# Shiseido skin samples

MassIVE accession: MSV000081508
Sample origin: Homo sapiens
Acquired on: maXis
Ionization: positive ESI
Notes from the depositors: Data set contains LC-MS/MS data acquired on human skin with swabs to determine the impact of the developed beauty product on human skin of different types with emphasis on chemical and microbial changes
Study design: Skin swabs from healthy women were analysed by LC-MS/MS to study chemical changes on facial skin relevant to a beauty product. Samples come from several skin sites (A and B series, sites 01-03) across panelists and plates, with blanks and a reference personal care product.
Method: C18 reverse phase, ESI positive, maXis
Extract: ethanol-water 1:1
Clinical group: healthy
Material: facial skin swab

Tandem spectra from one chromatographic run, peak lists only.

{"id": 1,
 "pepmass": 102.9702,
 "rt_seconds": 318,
 "data": [[76.9797,14],[84.9599,100],[88.0237,12],[97.0299,14],[102.9696,32]]}

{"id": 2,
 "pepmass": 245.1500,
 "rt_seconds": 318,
 "data": [[109.1028,14],[152.9070,14],[201.1274,16],[209.0832,11],[211.9564,15],[214.9174,27],[240.9317,21],[242.0677,15],[245.1517,100]]}

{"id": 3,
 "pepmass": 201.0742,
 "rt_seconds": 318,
 "data": [[156.9341,17],[182.9357,8],[182.9558,15],[188.9517,21],[191.1498,15],[201.0739,100]]}

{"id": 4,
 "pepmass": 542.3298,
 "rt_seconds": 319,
 "data": [[117.0915,11],[131.1065,10],[329.8828,10],[350.6753,10],[450.4303,10],[498.4963,11],[507.5019,21],[516.5083,11],[519.0123,12],[519.4983,11],[539.8249,10],[539.8455,10],[540.3558,12],[542.3370,100]]}

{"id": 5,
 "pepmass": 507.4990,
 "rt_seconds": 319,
 "data": [[147.1025,12],[158.0916,13],[183.0994,12],[399.8560,13],[402.7043,11],[425.7972,14],[453.7930,12],[477.8111,11],[498.4913,58],[498.9889,11],[501.1657,12],[505.0378,13],[505.3400,12],[507.4974,100]]}

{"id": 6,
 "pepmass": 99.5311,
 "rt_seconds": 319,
 "data": [[88.0244,100],[97.0284,54]]}

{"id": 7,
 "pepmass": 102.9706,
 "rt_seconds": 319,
 "data": [[84.9602,100],[88.0232,53],[97.0297,46],[99.0242,17],[102.9696,28]]}

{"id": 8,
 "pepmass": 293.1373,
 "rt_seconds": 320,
 "data": [[187.0284,47],[199.0586,74],[212.9281,100],[230.9328,52],[232.9339,77],[233.1147,63],[239.9326,74],[241.0760,57],[249.8977,81],[270.9199,91],[291.1953,57]]}

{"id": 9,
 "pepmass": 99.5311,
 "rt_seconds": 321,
 "data": [[79.0169,43],[88.0268,5],[97.0279,100]]}

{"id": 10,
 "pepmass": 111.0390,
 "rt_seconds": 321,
 "data": [[86.0559,16],[88.0229,100],[97.0279,13],[101.0558,6],[108.0178,8]]}

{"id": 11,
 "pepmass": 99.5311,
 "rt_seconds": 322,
 "data": [[80.9940,11],[88.0227,69],[97.0292,100]]}

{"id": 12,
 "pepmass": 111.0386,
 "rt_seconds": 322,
 "data": [[77.9995,36],[88.0245,35],[89.0246,35],[97.0289,100],[102.0342,20]]}

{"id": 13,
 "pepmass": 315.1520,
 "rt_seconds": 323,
 "data": [[105.0351,7],[149.0600,100],[149.0986,11],[150.0627,11],[243.0925,4],[252.9541,8],[257.1543,5],[258.8918,5],[267.9119,7],[312.9232,5],[313.2267,4]]}

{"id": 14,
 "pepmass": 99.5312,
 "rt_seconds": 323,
 "data": [[78.9983,28],[79.0196,61],[80.9927,19],[88.0234,100],[97.0294,28]]}

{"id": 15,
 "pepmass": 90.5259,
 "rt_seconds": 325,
 "data": [[79.0189,59],[88.0238,100],[90.5255,40]]}

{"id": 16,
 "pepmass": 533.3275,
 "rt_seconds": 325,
 "data": [[103.0754,7],[177.1129,11],[211.0669,6],[244.9106,11],[302.8742,8],[374.8813,8],[443.6960,7],[461.3203,8],[494.2042,7],[506.8284,7],[507.5058,23],[520.0079,6],[530.3748,6],[533.3268,100]]}

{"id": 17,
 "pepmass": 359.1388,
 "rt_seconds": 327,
 "data": [[186.8992,25],[190.9562,46],[213.9694,14],[218.8845,16],[222.9408,14],[244.9097,19],[253.9113,26],[271.9321,20],[286.3396,25],[305.1125,16],[309.8840,19],[313.1961,16],[341.1330,100],[359.1378,81]]}

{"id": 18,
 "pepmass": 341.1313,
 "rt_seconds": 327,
 "data": [[136.9211,40],[208.9747,66],[217.8991,25],[241.9241,32],[286.8689,28],[286.9738,27],[297.8821,34],[305.1175,60],[312.3753,34],[323.1190,29],[339.2165,42],[339.2536,28],[339.4084,42],[341.1339,100]]}

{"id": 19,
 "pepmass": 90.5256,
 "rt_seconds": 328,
 "data": [[79.0171,24],[88.0233,100]]}

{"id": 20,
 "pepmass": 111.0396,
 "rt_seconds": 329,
 "data": [[74.9737,32],[79.0178,52],[88.0219,100],[96.0092,47],[97.0287,63]]}

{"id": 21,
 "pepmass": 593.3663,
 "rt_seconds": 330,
 "data": [[89.0589,60],[103.0775,71],[117.0925,66],[165.0995,68],[172.1097,67],[292.1545,61],[327.8236,58],[387.8010,58],[392.3601,57],[522.5574,54],[529.7686,61],[566.9757,61],[590.8633,56],[591.3764,100]]}

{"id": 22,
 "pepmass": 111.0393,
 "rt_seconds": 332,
 "data": [[74.9792,31],[90.5243,5],[98.5123,47],[99.5310,100],[108.5092,7],[108.5393,12],[108.5579,24]]}

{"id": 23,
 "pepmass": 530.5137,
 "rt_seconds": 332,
 "data": [[117.0923,64],[161.1178,50],[194.1041,38],[253.9171,53],[339.8694,41],[405.8578,39],[431.8320,38],[498.4907,51],[507.4958,100],[507.9942,42],[516.5060,46],[527.3212,68],[527.8351,43],[528.8232,40]]}

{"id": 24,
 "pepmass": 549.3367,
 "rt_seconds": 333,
 "data": [[87.0471,35],[103.0751,51],[117.0910,36],[136.0670,27],[175.1347,42],[271.1476,26],[344.1920,26],[410.8619,31],[425.2466,28],[524.4673,26],[545.9741,32],[546.2955,37],[547.3632,37],[549.3439,100]]}

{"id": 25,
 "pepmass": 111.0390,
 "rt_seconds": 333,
 "data": [[79.0186,69],[87.0060,7],[88.0250,67],[97.0298,89],[100.0332,100]]}

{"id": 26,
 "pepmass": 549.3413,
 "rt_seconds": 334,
 "data": [[82.0744,27],[105.0758,31],[133.0812,24],[137.0958,21],[254.8760,25],[265.1644,25],[442.2976,25],[456.9047,22],[461.3388,33],[513.2743,20],[546.3509,37],[547.2867,33],[547.3877,35],[549.3392,100]]}

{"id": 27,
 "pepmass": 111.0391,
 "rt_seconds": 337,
 "data": [[79.0201,78],[88.0249,100],[91.0079,12],[91.0253,13],[97.0293,39],[100.0320,25],[100.9849,7],[109.0383,14]]}

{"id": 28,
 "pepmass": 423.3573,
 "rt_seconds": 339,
 "data": [[266.2502,16],[291.9092,11],[320.2899,54],[321.3060,45],[342.8339,11],[345.8890,15],[361.1256,12],[368.8708,17],[386.8812,17],[388.1854,42],[388.8833,13],[406.1922,100],[407.1982,24],[416.0145,16]]}

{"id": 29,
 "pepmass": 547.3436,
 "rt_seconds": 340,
 "data": [[131.0984,24],[159.0690,32],[274.8469,35],[324.3438,30],[360.8645,34],[370.8804,26],[387.0376,30],[446.8536,31],[495.4704,29],[496.6617,34],[524.2275,25],[539.7778,24],[544.3310,25],[547.3425,100]]}

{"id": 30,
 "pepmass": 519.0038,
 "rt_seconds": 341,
 "data": [[95.0097,21],[184.0724,30],[273.8496,14],[341.3934,15],[442.4880,16],[498.5006,42],[498.8782,14],[498.9868,28],[502.8944,14],[507.5001,100],[507.9964,31],[510.0005,20],[516.5005,20],[517.3875,17]]}
